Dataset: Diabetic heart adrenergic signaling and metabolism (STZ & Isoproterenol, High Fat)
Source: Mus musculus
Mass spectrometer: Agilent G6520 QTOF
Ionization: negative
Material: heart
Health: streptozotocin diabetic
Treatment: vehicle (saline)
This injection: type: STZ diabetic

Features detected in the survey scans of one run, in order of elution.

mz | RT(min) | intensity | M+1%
1100.364 | 27.26 | 8.6e2 | -
330.900 | 27.27 | 9.3e2 | -
1100.247 | 27.27 | 8.6e2 | -
337.884 | 27.29 | 8.4e2 | -
643.296 | 27.31 | 4.2e3 | 39
279.152 | 27.31 | 1.4e3 | -
297.138 | 27.31 | 1.2e3 | -
353.184 | 27.31 | 9.0e2 | -
521.088 | 27.32 | 4.9e3 | 31
227.190 | 27.32 | 4.2e3 | 17
433.221 | 27.32 | 3.4e3 | -
309.160 | 27.32 | 1.5e3 | -
277.202 | 27.32 | 1.2e3 | -
391.266 | 27.32 | 9.3e2 | -
434.252 | 27.32 | 8.9e2 | -
520.092 | 27.34 | 3.2e3 | -
311.154 | 27.37 | 4.5e3 | 28
466.113 | 27.37 | 3.3e3 | 44
359.102 | 27.37 | 2.3e3 | -
303.216 | 27.37 | 1.7e3 | -
323.176 | 27.37 | 8.8e2 | -
775.246 | 27.37 | 8.8e2 | -
844.526 | 27.37 | 8.3e2 | -
241.205 | 27.39 | 3.2e3 | -
303.219 | 27.39 | 2.3e3 | -
327.218 | 27.41 | 4.2e3 | 29
628.305 | 27.41 | 1.6e3 | -
284.253 | 27.41 | 1.0e3 | -
360.106 | 27.41 | 9.8e2 | -
524.260 | 27.42 | 2.9e3 | 45
329.233 | 27.44 | 2.1e3 | 25
485.064 | 27.46 | 1.4e3 | -
349.187 | 27.46 | 1.1e3 | -
463.099 | 27.46 | 9.3e2 | -
543.080 | 27.47 | 3.4e3 | 51
466.135 | 27.47 | 1.9e3 | -
427.121 | 27.47 | 1.8e3 | 41
581.051 | 27.47 | 1.3e3 | 45
579.056 | 27.49 | 2.0e3 | -
307.181 | 27.49 | 1.6e3 | 22
487.062 | 27.49 | 1.4e3 | 34
337.189 | 27.49 | 1.4e3 | -
556.303 | 27.49 | 1.3e3 | -
593.108 | 27.49 | 1.0e3 | 60
465.266 | 27.49 | 9.6e2 | -
569.075 | 27.49 | 9.5e2 | -
461.255 | 27.49 | 9.5e2 | -
433.277 | 27.51 | 1.4e3 | -
381.216 | 27.52 | 1.1e3 | -
339.184 | 27.54 | 2.7e3 | 24
599.297 | 27.54 | 2.0e3 | -
509.729 | 27.54 | 9.9e2 | -
409.219 | 27.57 | 3.9e3 | -
351.205 | 27.59 | 1.7e3 | -
516.141 | 27.59 | 9.6e2 | -
557.435 | 27.60 | 1.6e3 | -
1021.477 | 27.60 | 1.3e3 | -
897.543 | 27.60 | 9.9e2 | -
269.236 | 27.62 | 1.8e3 | -
321.196 | 27.62 | 1.6e3 | -
262.992 | 27.64 | 1.6e3 | -
256.222 | 27.64 | 1.6e3 | -
410.219 | 27.64 | 9.1e2 | -
792.548 | 27.64 | 8.7e2 | -
1019.470 | 27.65 | 4.5e3 | 68
595.295 | 27.65 | 3.3e3 | 38
509.230 | 27.65 | 1.7e3 | -
214.903 | 27.65 | 9.5e2 | -
653.069 | 27.65 | 8.3e2 | -
194.898 | 27.67 | 3.8e3 | -
465.106 | 27.67 | 1.7e3 | -
435.236 | 27.67 | 1.1e3 | -
259.911 | 27.67 | 9.0e2 | -
897.536 | 27.70 | 1.4e3 | -
256.224 | 27.70 | 1.1e3 | -
659.177 | 27.70 | 9.4e2 | -
862.523 | 27.72 | 9.6e2 | -
247.033 | 27.72 | 9.0e2 | -
806.468 | 27.74 | 3.0e3 | -
558.439 | 27.77 | 8.2e2 | -
883.502 | 27.79 | 3.6e3 | -
289.048 | 27.79 | 8.3e2 | -
241.205 | 27.80 | 8.8e2 | -
584.334 | 27.82 | 1.2e3 | 44
437.251 | 27.82 | 9.3e2 | -
859.502 | 27.84 | 3.1e3 | -
336.885 | 27.85 | 1.7e3 | -
395.239 | 27.85 | 1.4e3 | -
486.237 | 27.85 | 1.1e3 | 36
479.156 | 27.87 | 3.1e3 | 41
480.289 | 27.89 | 1.7e3 | -
860.507 | 27.89 | 1.7e3 | -
797.509 | 27.90 | 1.1e3 | -
329.268 | 27.92 | 9.8e2 | 32
993.454 | 27.92 | 8.9e2 | -
717.155 | 27.92 | 8.2e2 | -
713.160 | 27.94 | 4.1e3 | 49
833.509 | 27.94 | 2.2e3 | -
807.468 | 27.94 | 1.8e3 | -
974.482 | 27.94 | 1.6e3 | -
660.179 | 27.94 | 9.2e2 | 67
991.918 | 27.94 | 8.7e2 | -
884.506 | 27.95 | 2.2e3 | -
395.234 | 27.95 | 1.1e3 | 33
995.470 | 27.95 | 8.4e2 | 49
716.158 | 27.97 | 1.1e3 | -
210.920 | 27.99 | 9.2e2 | -
971.741 | 28.02 | 8.2e2 | -
681.130 | 28.04 | 9.2e2 | -
259.908 | 28.05 | 9.5e2 | -
486.233 | 28.07 | 1.6e3 | 39
539.121 | 28.07 | 8.3e2 | -
577.114 | 28.09 | 1.3e3 | -
780.465 | 28.09 | 1.0e3 | -
241.206 | 28.09 | 8.6e2 | -
832.511 | 28.10 | 3.6e3 | -
369.222 | 28.10 | 1.1e3 | -
948.469 | 28.10 | 8.8e2 | -
445.212 | 28.10 | 8.8e2 | -
873.513 | 28.12 | 2.6e3 | -
773.125 | 28.14 | 2.2e3 | 75
559.450 | 28.14 | 1.5e3 | -
998.489 | 28.14 | 9.2e2 | -
330.965 | 28.14 | 8.9e2 | -
280.223 | 28.15 | 8.9e2 | -
579.120 | 28.15 | 8.6e2 | -
575.098 | 28.17 | 9.0e2 | 60
864.543 | 28.20 | 4.1e3 | -
325.017 | 28.20 | 1.2e3 | -
275.093 | 28.20 | 8.3e2 | -
804.450 | 28.20 | 8.2e2 | -
289.045 | 28.22 | 1.1e3 | -
776.126 | 28.23 | 1.0e3 | -
947.471 | 28.25 | 1.8e3 | 52
797.506 | 28.25 | 1.8e3 | -
589.147 | 28.25 | 1.4e3 | 53
211.068 | 28.25 | 1.2e3 | -
681.136 | 28.27 | 1.2e3 | -
197.797 | 28.27 | 9.4e2 | -
897.534 | 28.28 | 2.3e3 | -
997.485 | 28.28 | 1.6e3 | -
553.173 | 28.28 | 9.7e2 | -
419.237 | 28.30 | 1.2e3 | -
858.496 | 28.30 | 9.5e2 | -
284.253 | 28.32 | 8.3e2 | -
893.577 | 28.33 | 4.5e3 | -
896.563 | 28.33 | 3.9e3 | -
806.475 | 28.33 | 1.3e3 | -
591.143 | 28.33 | 1.1e3 | -
407.253 | 28.33 | 9.0e2 | -
847.510 | 28.35 | 3.4e3 | 54
828.961 | 28.35 | 1.5e3 | -
674.461 | 28.35 | 8.4e2 | -
461.732 | 28.38 | 3.5e3 | 17
779.461 | 28.38 | 2.0e3 | -
945.453 | 28.38 | 1.0e3 | -
798.509 | 28.38 | 9.4e2 | 56
679.134 | 28.38 | 8.9e2 | -
833.506 | 28.40 | 1.9e3 | -
521.088 | 28.42 | 1.0e3 | -
639.183 | 28.43 | 3.6e3 | 35
391.271 | 28.43 | 3.0e3 | 30
782.470 | 28.43 | 1.2e3 | -
248.963 | 28.43 | 1.0e3 | -
194.899 | 28.45 | 1.8e3 | -
462.236 | 28.45 | 1.4e3 | -
430.957 | 28.45 | 9.8e2 | -
769.477 | 28.45 | 9.1e2 | -
640.187 | 28.48 | 1.2e3 | -
791.485 | 28.50 | 2.3e3 | -
758.527 | 28.50 | 9.7e2 | -
769.468 | 28.50 | 9.1e2 | -
463.127 | 28.50 | 8.1e2 | -
833.535 | 28.52 | 1.6e3 | -
792.535 | 28.52 | 1.5e3 | 61
602.211 | 28.52 | 1.3e3 | -
898.535 | 28.52 | 8.5e2 | 62
796.526 | 28.53 | 1.2e3 | -
865.546 | 28.55 | 2.3e3 | -
367.227 | 28.57 | 2.6e3 | -
805.464 | 28.57 | 8.8e2 | -
256.223 | 28.58 | 1.0e3 | -
839.531 | 28.60 | 1.3e3 | -
866.546 | 28.60 | 1.3e3 | -
709.196 | 28.60 | 1.2e3 | -
776.512 | 28.60 | 9.8e2 | -
859.497 | 28.60 | 8.3e2 | -
422.209 | 28.62 | 8.7e2 | -
809.503 | 28.63 | 1.5e3 | -
369.225 | 28.65 | 1.2e3 | -
700.459 | 28.65 | 1.2e3 | -
623.327 | 28.65 | 1.1e3 | -
293.165 | 28.67 | 9.9e2 | -
701.467 | 28.67 | 9.4e2 | -
407.249 | 28.67 | 8.7e2 | -
873.528 | 28.68 | 1.2e3 | -
950.493 | 28.68 | 1.1e3 | -
832.539 | 28.70 | 2.5e3 | -
761.479 | 28.70 | 9.9e2 | -
697.148 | 28.75 | 2.6e3 | -
